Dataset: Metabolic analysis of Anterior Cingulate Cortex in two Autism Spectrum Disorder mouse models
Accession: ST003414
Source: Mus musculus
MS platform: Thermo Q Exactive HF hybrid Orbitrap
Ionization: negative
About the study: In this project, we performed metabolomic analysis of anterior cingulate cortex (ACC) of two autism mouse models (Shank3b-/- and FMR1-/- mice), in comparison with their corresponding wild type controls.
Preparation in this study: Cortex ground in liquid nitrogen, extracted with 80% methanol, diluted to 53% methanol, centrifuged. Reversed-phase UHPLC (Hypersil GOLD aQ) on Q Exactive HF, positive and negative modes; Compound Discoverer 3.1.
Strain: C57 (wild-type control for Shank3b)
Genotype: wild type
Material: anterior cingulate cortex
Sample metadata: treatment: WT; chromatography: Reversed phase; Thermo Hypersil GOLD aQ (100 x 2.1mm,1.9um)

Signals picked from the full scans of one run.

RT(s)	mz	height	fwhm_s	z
84	458.9682	1.5e5	8	-
84	498.9191	1.5e5	9	-
84	556.8875	1.4e5	6	-
84	578.9633	1.3e5	7	-
84	233.0112	1.3e5	9	-
84	638.8911	1.3e5	6	-
84	338.9303	1.2e5	8	-
84	677.9395	1.2e5	7	-
84	492.0067	1.1e5	5	-
84	654.8652	1.1e5	6	-
84	567.0077	1.1e5	6	-
84	572.9188	1.0e5	6	-
84	692.9164	1.0e5	4	-
84	600.9136	1.0e5	6	-
84	710.8876	9.9e4	7	-
84	584.9399	9.8e4	5	-
84	518.9099	9.3e4	6	-
85	414.9571	9.1e5	12	-
85	142.9757	8.3e5	12	-
85	496.9605	5.8e5	10	-
85	398.9830	4.9e5	13	-
85	392.9385	3.5e5	8	-
85	376.9644	3.5e5	9	-
85	481.9843	3.2e5	11	1
85	611.9102	2.6e5	10	1
85	278.9873	2.5e5	10	-
85	474.9419	2.3e5	9	-
85	499.9168	2.0e5	10	1
85	400.9782	1.9e5	12	-
85	408.9126	1.5e5	9	-
85	330.8804	1.1e5	7	-
85	400.9414	1.1e5	10	-
85	556.9451	1.0e5	5	-
86	399.9807	7.4e5	12	-
86	430.9310	5.5e5	12	-
86	416.9530	4.4e5	13	1
86	318.9740	4.3e5	19	1
86	227.1020	3.3e5	11	-
86	401.9391	2.2e5	11	-
86	483.9425	1.9e5	9	-
86	579.9620	1.8e5	7	1
86	452.9265	1.7e5	27	-
86	310.9352	1.6e5	9	-
86	360.9903	1.5e5	7	-
86	417.9132	1.5e5	12	-
86	302.9640	1.3e5	16	-
86	158.9957	1.2e5	15	-
86	627.8840	1.1e5	7	1
86	549.9018	1.1e5	11	-
86	709.8874	1.0e5	8	-
86	515.8907	9.6e4	8	-
87	334.9486	4.6e5	17	1
87	243.0758	1.7e5	10	-
87	141.0483	3.4e5	4	-
87	319.9356	1.5e5	17	-
87	278.9296	1.1e5	9	-
87	516.9294	9.5e4	9	-
88	235.9114	2.1e5	3	-
88	376.9070	9.6e4	8	-
88	467.8956	1.4e5	15	-
89	451.9274	1.7e5	26	-
89	592.9156	1.6e5	14	-
89	318.9383	1.3e5	15	-
89	145.0988	7.9e5	25	-
89	121.0300	6.8e5	69	-
89	115.0405	3.8e5	288	-
89	608.8895	1.3e5	13	-
90	130.9447	8.1e5	10	-
90	235.9094	2.8e5	4	-
90	127.0154	2.5e5	498	-
90	234.9129	1.6e5	9	-
90	591.9175	1.3e5	15	-
90	270.0039	1.2e5	27	-
90	118.9273	1.1e5	9	-
90	131.9449	9.4e4	12	-
90	116.9214	5.3e5	12	-
90	100.9340	3.5e5	15	-
90	210.0082	1.5e5	5	-
90	117.9196	1.4e5	15	-
90	607.8915	1.3e5	13	-
90	193.0234	9.5e4	5	-
91	509.9141	1.3e5	18	-
92	468.9013	9.5e4	17	-
92	508.9161	1.2e5	18	-
92	353.9447	1.0e5	26	-
93	140.9865	1.4e5	6	-
93	510.9117	1.1e5	16	-
94	236.0374	2.5e5	3	-
94	235.0391	1.5e5	2	-
94	234.9083	1.2e5	5	-
94	235.9062	2.7e5	5	-
94	322.0587	1.0e5	26	-
95	113.9267	2.0e5	20	-
95	222.9560	1.7e5	285	-
95	235.9129	1.5e5	3	-
95	141.0482	1.1e5	5	-
97	173.1049	4.3e5	67	-
98	201.0260	6.4e5	453	-
98	236.0412	2.9e5	7	-
98	235.0432	1.7e5	11	-
98	116.9518	1.6e5	7	-
99	230.0474	1.4e5	10	-
100	116.9225	3.2e5	1	-
100	246.0214	1.0e5	7	-
101	236.0366	2.4e5	2	-
101	235.0383	1.4e5	2	-
101	237.9782	1.8e5	28	-
101	211.9291	1.3e5	333	-
102	116.9526	1.5e5	3	-
102	264.9831	1.1e5	10	-
102	116.9067	1.7e5	8	-
103	325.0044	4.2e5	10	-
104	324.0067	1.7e5	11	-
104	215.0105	6.2e5	807	-
104	236.0376	2.8e5	4	-
104	235.0391	1.7e5	5	-
104	116.9510	1.6e5	3	-
105	116.9226	2.9e5	2	-
105	222.1353	2.3e5	57	-
105	116.9310	1.7e5	3	-
105	235.9063	2.6e5	4	-
105	234.9088	1.5e5	4	-
106	235.9560	9.9e4	17	-
107	235.9097	3.0e5	13	-
107	234.9123	1.7e5	13	-
107	236.0445	1.0e5	3	-
108	235.9853	2.5e5	26	-
108	235.9880	2.4e5	32	-
108	234.9899	1.4e5	31	-
108	234.9873	1.3e5	22	-
108	236.0401	3.1e5	8	-
108	234.9819	2.3e5	2	-
108	116.9311	1.9e5	4	-
108	116.9519	1.8e5	2	-
108	235.0419	1.8e5	8	-
108	234.9145	1.4e5	2	-
108	116.9073	1.4e5	2	-
109	279.2337	4.2e5	695	-
109	235.9120	2.5e5	3	-
110	135.0587	1.6e5	5	-
110	235.9061	2.7e5	5	-
111	242.0790	2.9e5	13	-
111	236.0371	2.5e5	3	-
112	282.2528	1.2e5	591	-
112	234.9899	1.4e5	8	-
113	119.0507	2.5e5	12	-
113	135.0254	1.2e5	5	-
114	236.0432	2.0e5	4	-
114	234.9123	1.8e5	5	-
114	116.9058	1.8e5	6	-
114	236.0350	1.3e5	5	-
114	235.0450	1.2e5	4	-
114	135.0027	2.4e5	4	-
114	356.0293	1.9e5	13	-
114	163.0405	1.1e5	12	-
115	357.0270	3.6e5	12	-
115	181.0705	3.7e5	12	-
115	235.9051	2.1e5	2	-
115	234.9077	1.2e5	2	-
115	116.9524	1.8e5	5	-
116	252.9739	1.2e5	13	-
116	173.0824	9.9e4	14	-
116	234.9582	4.2e5	12	-
116	136.0288	2.8e5	13	-
116	217.0348	1.3e5	13	-
116	235.9095	2.9e5	13	-
116	116.9322	2.0e5	3	-
116	116.9062	1.9e5	2	-
116	236.0356	1.6e5	2	-
116	328.9833	1.3e5	12	-
116	206.9826	1.3e5	14	-
116	193.9636	1.2e5	324	-
116	116.9350	9.5e4	8	-
117	312.9884	1.0e5	14	-
117	223.9490	9.8e4	13	-
118	108.0207	2.9e5	12	-
118	116.9069	1.6e5	1	-
118	207.9804	1.5e5	13	-
118	487.9543	1.2e5	14	-
118	326.9893	3.5e5	12	-
118	311.9917	3.3e5	13	-
118	224.9470	9.5e4	12	-
119	252.9679	6.1e5	14	1
119	428.9306	1.9e5	14	-
119	427.9329	1.8e5	13	-
119	152.0239	1.2e5	11	-
119	333.9737	1.0e5	14	-
119	327.9869	6.4e5	13	-
119	250.9520	3.0e5	12	1
119	310.9941	2.5e5	14	-
119	237.9781	2.1e5	204	-
119	135.0265	1.5e5	9	-
120	234.9148	1.3e5	3	-
120	150.0188	1.0e5	13	-
120	117.0561	1.9e5	7	-
120	135.0379	1.4e5	5	-
121	236.0439	1.4e5	4	-
123	234.9885	1.5e5	52	-
124	236.0371	2.8e5	9	-
124	235.9055	2.3e5	6	-
